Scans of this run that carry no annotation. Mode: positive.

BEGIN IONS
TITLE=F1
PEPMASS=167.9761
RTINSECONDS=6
149.023 100
116.966 52
80.945 25
144.961 23
121.029 17
139.982 16
130.982 12
98.956 10
146.030 10
150.026 9
END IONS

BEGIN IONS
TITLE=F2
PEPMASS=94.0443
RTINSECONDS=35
80.035 100
71.029 62
58.998 22
81.033 16
77.008 14
89.040 11
72.028 10
82.014 8
62.024 6
83.038 4
END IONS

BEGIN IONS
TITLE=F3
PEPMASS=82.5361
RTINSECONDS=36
80.034 100
71.029 22
81.034 16
78.032 10
69.028 4
72.028 3
END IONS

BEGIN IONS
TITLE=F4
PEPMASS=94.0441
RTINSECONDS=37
80.035 100
89.040 35
71.030 32
77.008 31
58.998 27
90.039 7
94.046 4
82.014 4
72.029 4
59.999 3
END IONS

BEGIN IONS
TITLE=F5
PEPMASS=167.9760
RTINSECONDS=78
149.023 100
121.028 21
116.966 15
150.027 13
120.081 7
139.982 7
144.961 7
80.945 6
146.030 5
98.956 4
END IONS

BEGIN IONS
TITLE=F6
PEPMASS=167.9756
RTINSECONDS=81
149.023 100
121.028 23
116.966 16
150.027 11
144.961 9
80.945 6
139.982 5
146.030 4
98.956 4
93.034 3
END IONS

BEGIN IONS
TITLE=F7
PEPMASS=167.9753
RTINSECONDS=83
149.023 100
121.029 22
116.966 15
150.026 11
80.945 7
139.983 6
146.030 4
144.961 4
98.956 4
65.039 4
END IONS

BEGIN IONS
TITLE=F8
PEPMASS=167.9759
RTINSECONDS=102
149.023 100
116.966 23
121.028 20
139.982 10
144.961 9
150.027 9
80.945 8
98.956 5
146.029 4
154.969 4
END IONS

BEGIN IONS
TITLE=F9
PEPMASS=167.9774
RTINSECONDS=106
149.023 100
121.028 24
116.966 23
144.960 11
80.945 10
150.027 9
139.982 6
134.977 4
146.029 4
98.956 4
END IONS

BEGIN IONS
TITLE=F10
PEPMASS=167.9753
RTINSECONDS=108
149.023 100
116.966 21
121.029 20
150.027 10
144.961 9
80.945 9
139.982 8
98.955 5
146.030 5
134.977 4
END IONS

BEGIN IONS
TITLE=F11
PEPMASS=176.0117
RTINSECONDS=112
125.003 100
106.992 64
97.008 49
116.976 30
148.019 14
143.013 10
78.997 8
152.997 7
130.008 6
146.030 5
END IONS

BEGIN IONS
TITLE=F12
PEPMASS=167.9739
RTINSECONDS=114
149.023 100
116.966 25
121.028 21
150.027 12
80.945 12
139.982 10
144.960 9
98.956 6
146.029 6
122.031 4
END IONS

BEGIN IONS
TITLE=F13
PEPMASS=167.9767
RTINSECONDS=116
149.023 100
116.966 24
121.028 21
150.027 14
139.982 13
144.961 9
80.945 8
98.956 5
146.029 5
126.950 4
END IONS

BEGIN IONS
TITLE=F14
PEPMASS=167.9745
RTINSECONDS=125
149.023 100
116.966 26
121.028 21
80.945 13
144.962 12
139.982 12
150.027 8
98.956 6
134.977 6
146.030 5
END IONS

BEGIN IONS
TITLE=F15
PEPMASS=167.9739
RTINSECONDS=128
149.023 100
116.966 27
121.028 21
139.982 11
80.945 11
144.960 10
150.026 9
98.955 6
146.029 6
134.977 4
END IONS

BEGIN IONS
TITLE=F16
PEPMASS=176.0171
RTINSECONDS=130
125.002 100
106.992 56
97.008 52
116.976 37
148.017 11
78.997 9
143.013 8
152.998 5
130.008 4
88.981 3
END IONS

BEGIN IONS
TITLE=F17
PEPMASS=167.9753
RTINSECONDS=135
149.023 100
116.966 29
121.028 21
80.945 14
139.983 11
144.961 10
150.026 9
98.956 6
134.977 5
154.969 5
END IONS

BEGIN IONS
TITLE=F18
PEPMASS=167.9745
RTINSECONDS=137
149.024 100
116.966 31
121.028 21
80.945 15
139.982 13
144.961 12
150.026 11
98.955 8
126.951 5
146.030 5
END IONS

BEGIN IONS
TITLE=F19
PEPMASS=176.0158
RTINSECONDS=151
125.003 100
97.008 61
106.992 53
116.976 33
148.019 12
143.013 10
78.997 7
130.008 6
152.997 5
176.013 4
END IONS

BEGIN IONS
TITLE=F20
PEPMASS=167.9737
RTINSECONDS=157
149.023 100
116.966 41
121.029 22
80.945 16
139.983 16
144.961 14
150.026 10
98.956 8
126.951 6
154.970 6
END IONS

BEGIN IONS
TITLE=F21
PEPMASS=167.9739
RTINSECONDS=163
149.023 100
116.966 37
139.982 20
121.028 18
144.961 16
80.945 14
98.956 11
150.027 8
154.969 7
134.976 5
END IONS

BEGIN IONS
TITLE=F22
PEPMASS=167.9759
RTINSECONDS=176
149.023 100
116.966 58
139.982 27
144.961 22
80.945 21
121.029 18
98.956 13
150.027 10
154.969 9
126.950 8
END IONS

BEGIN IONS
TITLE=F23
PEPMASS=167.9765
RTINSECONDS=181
149.023 100
116.966 58
139.982 25
80.945 22
144.961 19
121.028 16
98.956 15
150.027 10
134.978 9
126.950 7
END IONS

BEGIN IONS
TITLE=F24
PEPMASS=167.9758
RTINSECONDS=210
149.023 100
116.966 75
139.982 34
144.961 30
80.945 29
98.956 17
121.028 15
134.976 13
150.026 12
154.969 11
END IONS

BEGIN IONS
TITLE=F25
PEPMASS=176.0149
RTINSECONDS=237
125.003 100
106.992 59
97.008 49
116.976 34
148.019 12
78.997 10
143.014 7
152.997 4
130.008 4
158.003 3
END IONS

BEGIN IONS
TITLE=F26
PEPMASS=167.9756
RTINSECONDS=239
149.023 100
116.966 59
139.982 27
144.961 24
121.028 22
80.945 22
98.956 14
134.977 9
150.027 9
154.969 8
END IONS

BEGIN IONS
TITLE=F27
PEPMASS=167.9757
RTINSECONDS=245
149.023 100
116.966 55
80.945 26
139.982 24
121.029 21
144.961 19
98.956 12
150.026 9
154.969 9
134.977 8
END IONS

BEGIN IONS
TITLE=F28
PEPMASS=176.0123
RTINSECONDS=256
125.002 100
97.008 54
106.992 49
116.976 34
148.018 12
78.997 8
143.012 7
152.997 6
130.007 4
72.986 3
END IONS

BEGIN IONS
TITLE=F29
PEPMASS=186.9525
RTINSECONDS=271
149.024 100
139.016 81
84.960 61
137.987 43
114.971 32
165.982 30
130.010 28
112.000 15
130.982 15
121.029 15
END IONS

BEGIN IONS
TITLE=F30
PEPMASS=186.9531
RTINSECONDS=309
149.023 100
139.015 78
130.010 35
84.959 23
121.005 17
114.971 17
165.982 15
137.987 14
102.994 11
112.000 10
END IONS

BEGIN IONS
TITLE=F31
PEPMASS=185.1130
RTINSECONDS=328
139.015 100
149.023 51
130.010 26
84.960 23
121.005 17
132.979 12
102.994 11
111.999 10
131.981 7
130.982 7
END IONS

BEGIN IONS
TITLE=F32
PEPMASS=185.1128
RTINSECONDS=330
139.016 100
149.024 84
130.010 47
84.960 37
102.995 24
121.005 20
131.981 19
132.979 18
111.999 14
97.969 13
END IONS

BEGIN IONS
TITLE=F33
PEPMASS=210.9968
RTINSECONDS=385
150.027 100
84.959 44
149.023 39
146.961 29
138.991 28
158.078 19
167.082 19
128.951 16
157.991 14
162.009 13
END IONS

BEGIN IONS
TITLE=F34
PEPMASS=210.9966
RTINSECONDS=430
150.027 100
149.023 51
158.078 39
167.083 35
146.960 19
128.951 19
84.959 17
131.062 17
138.990 16
140.067 14
END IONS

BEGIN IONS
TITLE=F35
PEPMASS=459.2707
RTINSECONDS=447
299.150 100
171.014 79
121.013 48
137.008 47
281.138 25
153.003 23
459.274 20
155.019 20
297.134 16
222.063 12
END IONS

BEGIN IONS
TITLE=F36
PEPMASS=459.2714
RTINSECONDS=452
299.149 100
171.014 82
121.013 45
137.008 35
459.273 19
281.138 18
153.004 18
263.128 18
155.019 17
222.064 14
END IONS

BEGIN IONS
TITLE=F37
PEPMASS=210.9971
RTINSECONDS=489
150.027 100
149.024 47
151.029 12
168.038 10
84.960 9
146.961 9
138.992 8
122.032 6
167.035 6
128.951 5
END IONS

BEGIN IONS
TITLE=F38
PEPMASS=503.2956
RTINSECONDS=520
443.277 100
383.256 85
503.299 59
232.979 5
500.388 4
501.341 4
196.961 2
END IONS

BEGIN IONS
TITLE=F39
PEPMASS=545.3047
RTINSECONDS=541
210.998 100
485.287 54
545.308 36
425.267 12
212.001 11
62.982 7
445.292 5
229.008 3
385.271 3
89.060 3
END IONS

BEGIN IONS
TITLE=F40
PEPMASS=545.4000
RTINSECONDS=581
545.402 100
210.998 27
212.001 3
62.982 2
229.008 2
89.060 1
133.086 1
196.964 1
81.069 1
45.034 1
END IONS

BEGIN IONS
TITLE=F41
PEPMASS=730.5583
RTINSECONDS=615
730.562 100
232.980 18
399.006 9
250.991 5
406.330 3
210.998 3
89.060 2
133.086 2
400.009 2
233.983 1
END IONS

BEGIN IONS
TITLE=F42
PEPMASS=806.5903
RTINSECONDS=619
806.594 100
184.073 4
804.581 3
210.997 1
522.379 1
520.365 1
502.353 1
100.112 1
133.086 1
504.368 1
END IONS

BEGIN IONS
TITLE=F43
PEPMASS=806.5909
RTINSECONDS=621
806.594 100
184.072 4
210.997 2
520.359 1
502.354 1
522.377 1
504.366 1
701.516 1
804.582 1
144.101 1
END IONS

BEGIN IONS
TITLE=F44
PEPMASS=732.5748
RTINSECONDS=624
732.578 100
232.980 12
730.563 7
399.007 6
250.991 3
210.997 2
133.086 2
184.072 1
400.009 1
504.370 1
END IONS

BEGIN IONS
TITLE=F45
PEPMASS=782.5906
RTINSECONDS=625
782.594 100
285.242 3
313.272 3
184.072 3
523.472 2
210.999 1
780.581 1
478.354 1
480.368 1
677.509 1
END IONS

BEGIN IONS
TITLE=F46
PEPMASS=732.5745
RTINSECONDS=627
732.578 100
232.980 13
399.006 5
730.565 4
250.991 2
210.997 2
133.086 1
400.011 1
446.346 1
233.982 1
END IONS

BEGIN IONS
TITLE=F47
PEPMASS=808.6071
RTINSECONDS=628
808.609 100
806.594 25
184.073 3
504.369 2
522.378 2
210.998 1
399.006 1
232.981 1
144.102 1
END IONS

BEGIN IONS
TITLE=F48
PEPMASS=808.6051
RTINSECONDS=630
808.609 100
806.592 8
184.073 2
504.367 2
522.378 1
399.006 1
232.980 1
210.999 1
703.526 1
505.374 1
END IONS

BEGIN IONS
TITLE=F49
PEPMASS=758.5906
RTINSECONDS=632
758.593 100
756.578 2
184.074 1
653.510 1
210.997 1
474.380 1
502.355 1
END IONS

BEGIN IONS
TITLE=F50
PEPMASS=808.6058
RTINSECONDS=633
808.609 100
806.595 4
504.368 3
184.073 2
522.379 1
399.006 1
232.981 1
703.525 1
210.998 1
313.276 1
END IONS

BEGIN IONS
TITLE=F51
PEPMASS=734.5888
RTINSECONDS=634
734.594 100
732.579 18
232.980 6
399.004 2
250.989 1
507.368 1
400.009 1
210.998 1
89.060 1
428.337 1
END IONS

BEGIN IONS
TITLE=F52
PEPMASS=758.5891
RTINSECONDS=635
758.594 100
184.074 2
653.513 1
474.378 1
756.576 1
133.086 1
177.112 1
456.369 1
89.059 1
210.997 1
END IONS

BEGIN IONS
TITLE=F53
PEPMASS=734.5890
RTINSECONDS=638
734.594 100
732.579 9
507.366 5
232.980 5
399.005 2
210.998 1
250.991 1
89.059 1
184.074 1
731.472 1
END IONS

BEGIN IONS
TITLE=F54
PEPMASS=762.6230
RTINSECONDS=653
760.610 100
762.624 92
184.074 3
413.265 3
393.299 2
END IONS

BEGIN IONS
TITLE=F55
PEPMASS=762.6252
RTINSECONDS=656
762.624 100
760.610 50
311.257 6
333.242 3
89.060 2
210.997 2
184.073 2
393.299 2
259.207 2
335.258 2
END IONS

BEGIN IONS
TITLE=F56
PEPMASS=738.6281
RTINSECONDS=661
738.625 100
736.611 80
118.050 3
474.379 2
210.998 2
END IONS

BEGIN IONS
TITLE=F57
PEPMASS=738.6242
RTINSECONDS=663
738.625 100
736.611 48
118.049 2
735.599 2
597.488 2
285.244 1
210.998 1
474.378 1
135.115 1
189.015 1
END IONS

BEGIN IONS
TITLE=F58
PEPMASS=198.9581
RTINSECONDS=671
61.011 100
108.947 95
106.949 81
198.961 41
196.963 28
156.950 8
46.996 7
183.935 6
154.953 5
73.028 5
END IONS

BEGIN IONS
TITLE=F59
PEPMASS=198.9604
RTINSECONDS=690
108.947 100
61.011 98
106.949 76
198.961 44
196.963 29
156.950 10
183.937 7
154.953 6
73.029 4
181.939 4
END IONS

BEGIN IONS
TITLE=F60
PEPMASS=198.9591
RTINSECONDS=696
61.011 100
108.947 95
106.949 81
198.961 49
196.963 29
103.021 9
154.952 9
156.950 8
46.996 8
73.029 5
END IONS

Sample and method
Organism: Taonia atomaria
MS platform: LCMS-qTOF
Preparation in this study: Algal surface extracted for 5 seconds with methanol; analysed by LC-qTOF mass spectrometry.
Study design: Surface metabolites of the brown alga Taonia atomaria were extracted by a brief methanol rinse and profiled by LC-MS as part of the COHESION project.
Extract: methanol, 5 s surface rinse
Material: algal surface extract
Title: Taonia atomaria COHESION project surface extract
Tags: Seaweed, Surface, Brown algae, Surface metabolites
MassIVE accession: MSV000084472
